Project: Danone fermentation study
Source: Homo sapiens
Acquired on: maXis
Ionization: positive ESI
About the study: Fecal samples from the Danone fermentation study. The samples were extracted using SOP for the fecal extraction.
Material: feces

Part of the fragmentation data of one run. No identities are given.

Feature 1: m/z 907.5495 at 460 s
133.0847 = 2.9
486.8050 = 2.2
547.2589 = 2.2
620.7317 = 1.9
699.4398 = 2.0
863.5505 = 2.1
904.0351 = 1.9
904.5571 = 1.9
905.6038 = 4.1
907.5485 = 100.0

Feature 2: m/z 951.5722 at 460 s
200.9477 = 2.0
481.3575 = 1.8
489.3302 = 2.6
680.3625 = 2.2
724.3647 = 1.9
819.4939 = 2.6
947.5925 = 3.0
949.5026 = 1.8
949.8416 = 1.8
951.5747 = 100.0

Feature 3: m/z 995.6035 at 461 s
193.0259 = 2.1
200.9531 = 1.9
254.9016 = 1.9
273.0728 = 1.9
330.8361 = 2.1
401.2870 = 2.2
446.3243 = 1.9
901.2244 = 2.6
907.4937 = 1.9
995.6049 = 100.0

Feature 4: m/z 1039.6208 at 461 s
141.1577 = 2.2
226.9547 = 4.4
302.2120 = 2.1
327.2315 = 2.0
489.3282 = 2.6
533.3651 = 2.1
538.6040 = 2.2
577.3975 = 2.2
969.6219 = 2.1
1039.6296 = 100.0

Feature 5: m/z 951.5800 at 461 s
402.3046 = 2.5
489.3446 = 3.1
490.3448 = 2.4
533.3744 = 3.1
582.8873 = 2.7
621.4128 = 4.1
653.5311 = 2.3
917.0226 = 2.6
949.5837 = 3.0
951.5776 = 100.0

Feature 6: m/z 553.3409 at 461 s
85.0989 = 6.3
87.0441 = 9.5
89.0584 = 5.9
99.1185 = 5.9
177.1023 = 5.9
401.2882 = 6.3
551.3156 = 40.2
551.3959 = 8.5
551.6395 = 7.1
553.3397 = 100.0

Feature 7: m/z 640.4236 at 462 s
117.0927 = 37.2
233.1762 = 17.9
286.3507 = 22.0
337.1044 = 17.4
401.2885 = 17.0
505.3022 = 31.2
534.4480 = 17.4
637.3970 = 20.6
638.4765 = 26.1
640.4307 = 100.0

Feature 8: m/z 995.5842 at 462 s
128.9507 = 44.9
186.9186 = 50.0
226.9492 = 100.0
229.2136 = 42.3
337.1068 = 41.0
445.3146 = 61.6
854.4451 = 60.3
910.6599 = 47.4
991.5270 = 56.4
991.5895 = 43.6

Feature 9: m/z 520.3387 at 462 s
124.1045 = 39.7
155.1106 = 50.7
190.0434 = 43.8
357.2495 = 39.7
439.3370 = 45.2
483.3647 = 39.7
509.8251 = 97.3
517.3600 = 100.0
517.8625 = 52.1
518.3715 = 48.0

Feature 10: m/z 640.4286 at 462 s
117.0934 = 14.7
215.1516 = 10.2
447.2905 = 7.8
544.6948 = 8.0
575.3281 = 8.5
576.3362 = 9.9
604.8485 = 8.5
630.9424 = 7.8
637.3834 = 9.5
640.4319 = 100.0

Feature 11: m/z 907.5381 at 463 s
158.9996 = 2.1
177.1152 = 2.1
226.8843 = 2.2
443.2856 = 2.4
459.2052 = 3.6
819.4982 = 2.1
905.5516 = 2.8
905.6172 = 3.2
905.6654 = 2.1
907.5488 = 100.0

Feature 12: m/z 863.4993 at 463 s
218.9201 = 45.1
226.9537 = 100.0
244.8648 = 46.4
313.2343 = 46.4
337.1047 = 57.3
528.8599 = 45.1
533.3668 = 41.5
551.2913 = 46.4
552.3189 = 41.5
861.5876 = 48.8

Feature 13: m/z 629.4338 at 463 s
81.0319 = 45.5
115.0729 = 46.3
117.0927 = 56.0
185.1160 = 38.8
214.1354 = 79.8
301.1998 = 43.3
597.3470 = 100.0
597.8560 = 54.5
621.4288 = 42.5
627.4410 = 47.0

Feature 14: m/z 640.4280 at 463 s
117.0899 = 6.4
133.0830 = 4.9
175.1284 = 5.6
226.9576 = 5.8
244.1730 = 4.6
329.1952 = 5.3
571.3671 = 5.2
637.4432 = 10.9
638.4604 = 7.0
640.4319 = 100.0

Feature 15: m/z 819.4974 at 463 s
226.9477 = 2.7
313.2390 = 2.7
395.9077 = 2.8
401.2902 = 3.3
415.1845 = 3.0
445.3160 = 2.8
663.4706 = 3.3
679.2990 = 2.9
815.5902 = 2.9
819.4976 = 100.0

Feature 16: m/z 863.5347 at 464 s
124.9377 = 2.3
422.3157 = 2.4
489.3364 = 5.0
547.2670 = 2.5
547.3147 = 2.7
551.3029 = 5.0
704.4187 = 2.2
860.6132 = 3.4
861.6019 = 7.0
863.5234 = 100.0

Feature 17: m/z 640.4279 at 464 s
185.1162 = 8.0
226.9465 = 7.3
325.1957 = 12.3
637.3879 = 9.9
637.4448 = 7.5
637.9320 = 7.3
638.3865 = 7.8
638.4233 = 9.0
638.5022 = 7.3
640.4272 = 100.0

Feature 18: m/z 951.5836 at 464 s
85.0992 = 2.0
226.9531 = 2.6
313.2330 = 2.1
327.2290 = 2.1
489.3348 = 4.2
489.7912 = 1.9
623.3580 = 2.1
676.8560 = 2.4
685.2355 = 1.9
951.5787 = 100.0

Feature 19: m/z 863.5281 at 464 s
226.9517 = 4.5
313.2283 = 2.7
401.2869 = 2.3
445.3147 = 3.6
489.3314 = 2.3
551.3268 = 1.9
703.9875 = 2.3
861.5790 = 4.4
861.6300 = 2.0
863.5240 = 100.0

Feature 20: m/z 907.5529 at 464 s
133.0886 = 1.6
226.9502 = 5.4
362.9424 = 3.0
453.2222 = 1.5
457.3282 = 1.5
542.7631 = 1.6
634.8593 = 1.5
863.5712 = 1.5
903.6005 = 2.3
907.5512 = 100.0

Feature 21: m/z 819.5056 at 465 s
99.1177 = 3.0
216.9299 = 2.4
401.2908 = 5.5
445.3092 = 2.7
547.2991 = 2.5
736.5085 = 2.3
782.5397 = 2.3
815.5590 = 5.4
817.5753 = 4.9
819.4970 = 100.0

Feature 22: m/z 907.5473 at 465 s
158.9648 = 1.6
226.9515 = 4.0
337.1205 = 1.8
445.3035 = 1.6
634.8712 = 1.7
640.6414 = 1.2
730.7939 = 1.3
751.5004 = 1.4
904.6495 = 1.3
907.5488 = 100.0

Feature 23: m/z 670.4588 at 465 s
112.0244 = 5.2
166.0913 = 5.5
215.1537 = 6.2
615.6024 = 5.2
667.4252 = 6.9
667.5211 = 7.6
667.8873 = 5.7
668.4824 = 8.5
668.5236 = 7.1
670.4543 = 100.0

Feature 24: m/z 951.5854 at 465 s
126.9013 = 1.8
221.1428 = 1.6
226.9503 = 3.3
245.0014 = 1.7
320.8632 = 1.6
401.2890 = 2.1
445.3073 = 2.7
624.9955 = 2.0
947.6610 = 2.7
951.5750 = 100.0

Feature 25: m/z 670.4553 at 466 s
175.1318 = 3.5
244.1648 = 4.6
273.1872 = 3.1
667.4233 = 3.8
667.4872 = 4.4
667.9832 = 3.3
668.4590 = 3.1
668.5214 = 3.6
668.6261 = 3.1
670.4580 = 100.0

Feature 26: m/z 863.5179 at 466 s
128.9507 = 1.7
177.1137 = 3.7
226.9533 = 3.8
302.1743 = 1.9
311.8413 = 1.9
357.2599 = 2.6
401.2889 = 2.3
445.3256 = 4.4
861.5641 = 3.8
863.5239 = 100.0

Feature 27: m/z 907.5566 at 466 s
226.9515 = 3.9
362.9284 = 1.8
365.1292 = 1.8
401.2850 = 3.9
430.9052 = 1.9
445.3196 = 4.0
498.9029 = 2.1
566.8966 = 2.5
593.3256 = 3.9
907.5494 = 100.0

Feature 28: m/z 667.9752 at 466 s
175.1323 = 66.7
187.0958 = 56.8
215.1450 = 75.3
265.2008 = 51.8
597.3549 = 55.6
599.1829 = 38.3
603.8486 = 43.2
665.3821 = 82.7
665.4315 = 77.8
666.4532 = 100.0

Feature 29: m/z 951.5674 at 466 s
226.9450 = 2.5
238.2658 = 2.2
337.1023 = 2.5
357.2616 = 2.8
365.2134 = 2.6
368.1364 = 2.3
445.3122 = 4.4
489.3459 = 3.5
490.3394 = 3.0
951.5764 = 100.0

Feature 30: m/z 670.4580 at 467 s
117.0893 = 3.0
215.1444 = 2.8
233.1720 = 1.9
659.4686 = 1.9
667.4303 = 1.8
667.5077 = 2.2
667.9750 = 4.6
668.4778 = 6.2
668.5212 = 2.3
670.4567 = 100.0

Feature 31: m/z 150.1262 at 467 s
120.0789 = 0.8
134.0974 = 1.9
135.1041 = 13.0
136.1059 = 1.1
150.1275 = 100.0

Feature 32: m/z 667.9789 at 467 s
117.0892 = 27.9
186.1233 = 34.2
226.9441 = 25.3
244.1663 = 21.1
353.2638 = 17.3
659.4741 = 18.1
664.4046 = 43.9
664.8989 = 21.9
665.4346 = 100.0
667.9735 = 29.5

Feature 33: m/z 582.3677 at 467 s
87.0456 = 14.9
155.1194 = 5.2
200.1274 = 6.3
267.1194 = 4.8
365.1461 = 5.6
375.1983 = 5.2
575.8637 = 5.4
579.8699 = 7.8
580.4044 = 7.8
582.3658 = 100.0

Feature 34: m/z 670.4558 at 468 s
117.0900 = 5.3
157.1123 = 1.3
175.1342 = 3.1
186.1242 = 1.7
194.1014 = 1.1
216.9256 = 1.2
226.9563 = 1.2
667.9926 = 1.9
668.4747 = 1.8
670.4568 = 100.0

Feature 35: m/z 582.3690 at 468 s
87.0439 = 5.3
229.1358 = 4.2
419.2367 = 4.1
489.3378 = 3.0
532.0630 = 2.6
559.3630 = 4.1
575.3682 = 4.0
575.8669 = 4.8
580.3931 = 3.9
582.3692 = 100.0

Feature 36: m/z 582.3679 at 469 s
87.0422 = 8.0
236.2177 = 2.6
301.1994 = 2.6
338.1590 = 2.6
455.1588 = 3.5
542.8970 = 3.2
559.8552 = 3.3
560.8810 = 2.6
580.3890 = 4.6
582.3692 = 100.0

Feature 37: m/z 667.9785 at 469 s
117.0906 = 100.0
146.9816 = 33.9
215.1456 = 70.8
563.3804 = 25.1
659.4659 = 29.8
659.9689 = 40.4
664.4596 = 26.9
665.4323 = 86.6
665.4765 = 50.9
666.4316 = 49.7

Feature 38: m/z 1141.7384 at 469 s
216.1034 = 3.6
337.1007 = 4.9
526.8477 = 4.6
891.8911 = 3.8
1095.7378 = 6.4
1096.7517 = 5.7
1137.7445 = 3.4
1138.7878 = 4.9
1139.5701 = 3.9
1141.7437 = 100.0

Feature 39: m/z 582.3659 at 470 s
87.0437 = 10.4
133.0819 = 3.2
415.2196 = 2.8
489.4250 = 2.5
559.3661 = 2.5
575.8408 = 3.2
579.4128 = 3.6
579.8916 = 2.8
580.3891 = 5.2
582.3655 = 100.0

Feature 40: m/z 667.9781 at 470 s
81.0288 = 27.0
117.0900 = 27.4
175.1304 = 51.0
215.1507 = 39.7
234.1820 = 30.4
244.1670 = 30.9
505.3402 = 37.3
665.4335 = 100.0
666.4320 = 46.1
667.9782 = 72.1

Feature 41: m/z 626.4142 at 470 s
87.0406 = 11.1
133.0844 = 7.6
158.9632 = 15.8
163.1511 = 7.3
251.1575 = 9.8
311.2942 = 8.2
337.1052 = 8.4
533.3426 = 8.7
623.3644 = 12.4
626.4073 = 100.0

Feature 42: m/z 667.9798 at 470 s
117.0911 = 32.4
175.1313 = 28.6
226.9498 = 46.5
244.1619 = 28.6
357.2617 = 28.6
389.2370 = 30.5
447.2930 = 42.7
659.4581 = 29.6
665.4432 = 98.1
667.9811 = 100.0

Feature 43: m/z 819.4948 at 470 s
77.9542 = 2.6
226.9509 = 4.5
315.2234 = 2.6
346.8043 = 2.9
401.2831 = 8.4
582.3494 = 3.2
663.4653 = 2.6
816.5483 = 3.0
817.5588 = 5.3
819.4997 = 100.0

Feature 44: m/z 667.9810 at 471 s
117.0923 = 26.8
215.1477 = 50.6
233.1737 = 23.0
244.1696 = 44.8
302.2116 = 21.3
339.2482 = 20.9
659.9795 = 23.9
665.4434 = 44.4
666.4498 = 34.3
667.9856 = 100.0

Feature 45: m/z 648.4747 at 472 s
115.0744 = 5.6
117.0903 = 7.4
166.1276 = 4.4
226.9508 = 5.9
233.1783 = 7.3
337.1032 = 100.0
338.1064 = 11.8
645.4709 = 6.8
646.4940 = 5.6

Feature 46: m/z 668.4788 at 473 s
226.9461 = 35.5
273.1897 = 32.3
337.0943 = 39.4
338.1171 = 40.6
407.1939 = 33.5
503.3181 = 32.9
505.3584 = 42.6
665.4451 = 100.0
666.4449 = 74.9
668.4783 = 96.8

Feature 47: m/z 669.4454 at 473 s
117.0915 = 7.8
196.2141 = 7.0
212.0340 = 8.7
218.9150 = 8.9
353.0721 = 7.2
407.1993 = 6.9
666.4328 = 9.6
667.4647 = 14.5
667.5120 = 15.4
669.4481 = 100.0

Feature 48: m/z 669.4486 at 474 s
99.0778 = 4.2
117.0895 = 6.2
233.1745 = 4.9
302.2112 = 6.9
407.2025 = 5.2
430.9047 = 5.0
666.4426 = 6.2
667.3679 = 6.3
667.4798 = 7.0
669.4504 = 100.0

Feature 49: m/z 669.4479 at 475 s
175.1086 = 3.9
185.0768 = 3.7
362.9334 = 6.8
407.2077 = 5.6
666.4755 = 4.1
666.7869 = 4.3
667.3807 = 4.0
667.4180 = 12.7
667.6324 = 5.4
669.4501 = 100.0

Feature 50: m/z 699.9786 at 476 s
90.9771 = 10.5
226.9534 = 26.9
337.1028 = 29.2
338.1111 = 10.9
339.1112 = 12.6
676.5234 = 7.7
697.3981 = 10.5
697.4874 = 15.3
698.4429 = 15.6
699.9802 = 100.0

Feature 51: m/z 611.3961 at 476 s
200.1192 = 68.8
337.1014 = 89.6
340.9188 = 48.0
489.3419 = 54.5
507.2417 = 76.6
575.8376 = 68.8
608.3613 = 70.1
608.3879 = 100.0
609.3385 = 89.6
609.4524 = 62.3

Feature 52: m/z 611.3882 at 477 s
87.0428 = 14.3
90.9769 = 7.0
200.9485 = 13.4
226.9525 = 6.7
503.3512 = 4.9
507.2542 = 5.6
608.4017 = 4.7
608.9164 = 8.2
609.4258 = 6.8
611.3868 = 100.0

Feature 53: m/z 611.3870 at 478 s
90.9771 = 4.3
200.9486 = 4.3
203.1326 = 3.7
229.1378 = 4.0
559.3693 = 2.9
608.2946 = 2.7
608.9186 = 10.5
609.3376 = 2.6
609.4070 = 9.6
611.3876 = 100.0

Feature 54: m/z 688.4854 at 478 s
81.0342 = 41.6
108.0868 = 38.0
117.0919 = 100.0
175.1319 = 73.0
215.1405 = 29.9
231.0470 = 26.3
487.2838 = 26.3
667.4220 = 35.8
685.4893 = 64.2
686.5035 = 27.0

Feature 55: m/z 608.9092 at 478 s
87.0431 = 100.0
90.9746 = 31.6
316.2054 = 23.9
337.0995 = 25.9
404.9184 = 16.6
574.3516 = 18.6
588.3792 = 15.0
605.3689 = 31.6
605.8664 = 17.0
608.9083 = 65.2

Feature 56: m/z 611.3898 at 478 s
87.0446 = 10.4
229.1390 = 3.2
547.3799 = 2.5
588.3859 = 2.9
604.6049 = 2.7
608.3730 = 4.1
608.9101 = 5.1
609.4189 = 8.1
609.4572 = 2.9
611.3881 = 100.0

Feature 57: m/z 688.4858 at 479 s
117.0892 = 100.0
175.1327 = 41.4
186.1260 = 35.4
215.1405 = 33.3
226.9486 = 21.3
244.1719 = 16.8
273.1952 = 23.1
655.4397 = 14.7
685.4845 = 19.2
688.4881 = 17.4

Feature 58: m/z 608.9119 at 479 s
87.0430 = 100.0
183.0630 = 27.8
200.1184 = 30.1
200.9520 = 31.5
226.9495 = 30.6
336.9317 = 23.1
404.9103 = 27.3
575.8278 = 25.9
588.3862 = 52.8
608.9086 = 87.1

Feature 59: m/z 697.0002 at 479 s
81.0308 = 43.1
117.0901 = 89.8
158.9672 = 49.6
175.1320 = 48.2
200.9518 = 54.7
226.9475 = 45.3
244.1682 = 51.8
302.2120 = 46.7
337.1028 = 49.6
696.9958 = 100.0

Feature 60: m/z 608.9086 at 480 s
87.0422 = 73.6
200.9533 = 48.3
313.2155 = 44.8
367.2834 = 43.7
404.9094 = 60.9
588.8994 = 42.5
589.3821 = 100.0
603.3348 = 56.3
605.4291 = 94.2
608.9034 = 100.0
